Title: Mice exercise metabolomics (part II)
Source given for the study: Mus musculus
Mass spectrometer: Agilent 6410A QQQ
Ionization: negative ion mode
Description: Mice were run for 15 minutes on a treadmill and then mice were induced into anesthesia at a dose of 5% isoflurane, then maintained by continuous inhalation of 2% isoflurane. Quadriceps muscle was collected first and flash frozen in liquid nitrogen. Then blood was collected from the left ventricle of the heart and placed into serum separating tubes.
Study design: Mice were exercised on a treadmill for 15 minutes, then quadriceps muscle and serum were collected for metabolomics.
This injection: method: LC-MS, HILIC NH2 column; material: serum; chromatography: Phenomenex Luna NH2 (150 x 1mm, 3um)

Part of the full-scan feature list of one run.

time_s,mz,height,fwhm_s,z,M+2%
1134,268.904,9.9e2,11,-,-
1134,59.016,9.5e2,15,-,-
1135,255.825,1.4e3,20,-,-
1135,335.904,1.3e3,31,-,-
1135,221.844,8.6e2,20,-,-
1135,156.948,7.1e2,10,-,-
1136,366.893,1.5e3,11,-,-
1136,157.126,1.5e3,20,-,-
1136,337.901,1.4e3,28,-,-
1137,174.958,1.4e3,18,-,-
1137,198.958,1.0e3,27,-,-
1138,310.902,2.1e3,13,-,-
1138,289.914,1.2e3,14,-,-
1138,290.910,1.1e3,34,-,-
1138,211.933,8.0e2,8,-,-
1138,193.057,6.8e2,14,-,-
1140,143.109,1.2e3,31,-,-
1140,268.908,1.1e3,6,-,-
1140,340.942,7.5e2,8,-,-
1141,299.823,1.1e3,27,-,-
1141,274.881,9.4e2,7,-,-
1142,196.905,1.4e3,18,-,-
1142,325.023,1.1e3,18,-,-
1142,461.270,9.2e2,9,-,-
1142,261.059,8.1e2,15,-,-
1143,283.267,1.9e3,66,1,-
1143,214.917,1.8e3,64,-,-
1143,257.929,1.2e3,30,-,-
1143,285.103,9.7e2,29,-,-
1143,259.923,9.2e2,5,-,-
1143,155.948,7.7e2,14,-,-
1144,297.825,1.4e3,27,-,-
1144,444.243,7.0e2,7,-,-
1145,488.284,8.4e2,169,-,-
1146,477.266,8.7e2,32,-,-
1146,370.870,6.8e2,27,-,-
1148,221.848,8.6e2,9,-,-
1148,474.846,8.3e2,31,-,-
1148,174.064,7.7e2,7,-,-
1148,477.271,7.3e2,11,-,-
1149,635.358,1.1e3,89,-,-
1149,352.862,8.3e2,33,-,-
1149,209.067,7.9e2,30,-,-
1150,209.938,2.1e3,72,-,-
1150,249.040,1.4e3,14,-,-
1150,311.913,1.4e3,16,-,-
1150,208.075,7.6e2,10,-,-
1151,1040.034,7.9e2,25,-,-
1151,463.267,7.2e2,21,-,-
1152,272.886,1.7e3,39,-,-
1152,257.824,1.3e3,12,-,-
1152,289.912,1.3e3,59,-,-
1152,299.825,1.1e3,36,-,-
1152,121.032,8.3e2,47,-,-
1153,440.877,9.3e2,25,-,-
1154,489.280,1.5e3,48,1,-
1154,335.905,1.4e3,6,-,-
1154,134.897,1.0e3,7,-,-
1154,260.921,8.2e2,9,-,-
1154,294.892,8.1e2,25,-,-
1155,162.842,2.0e3,80,-,-
1156,461.275,1.0e3,37,-,-
1157,227.948,2.3e3,8,-,-
1157,194.909,2.1e3,36,-,-
1158,244.958,2.2e3,8,-,-
1158,149.970,2.2e3,8,-,-
1158,400.909,1.5e3,9,-,-
1158,226.945,1.5e3,6,-,-
1158,148.968,1.2e3,8,-,-
1158,325.023,7.4e2,6,-,-
1158,192.029,7.1e2,11,-,-
1159,419.924,8.6e2,8,-,-
1159,285.104,7.6e2,9,-,-
1160,501.271,7.7e2,17,-,-
1160,177.047,6.7e2,9,-,-
1161,338.902,7.6e2,8,-,-
1162,157.126,1.3e3,14,-,-
1162,199.806,1.3e3,7,-,-
1162,171.142,1.0e3,25,-,-
1163,160.845,1.9e3,64,-,-
1164,134.897,1.7e3,34,-,-
1164,293.893,8.5e2,6,-,-
1164,370.871,7.8e2,21,-,-
1165,257.925,1.6e3,27,-,-
1166,198.954,1.4e3,14,-,-
1167,488.283,7.9e2,11,-,-
1167,212.930,7.7e2,11,-,-
1168,257.822,1.5e3,25,-,-
1168,261.057,9.2e2,11,-,-
1168,365.893,7.0e2,46,-,-
1168,141.019,6.7e2,16,-,-
1169,311.912,1.3e3,20,-,-
1169,221.843,8.4e2,10,-,-
1169,155.950,8.3e2,36,-,-
1170,310.902,1.8e3,9,-,-
1170,378.990,1.3e3,17,-,-
1170,294.995,9.8e2,13,-,-
1170,352.855,7.5e2,9,-,-
1171,448.004,1.6e3,7,-,-
1172,199.808,1.3e3,30,-,-
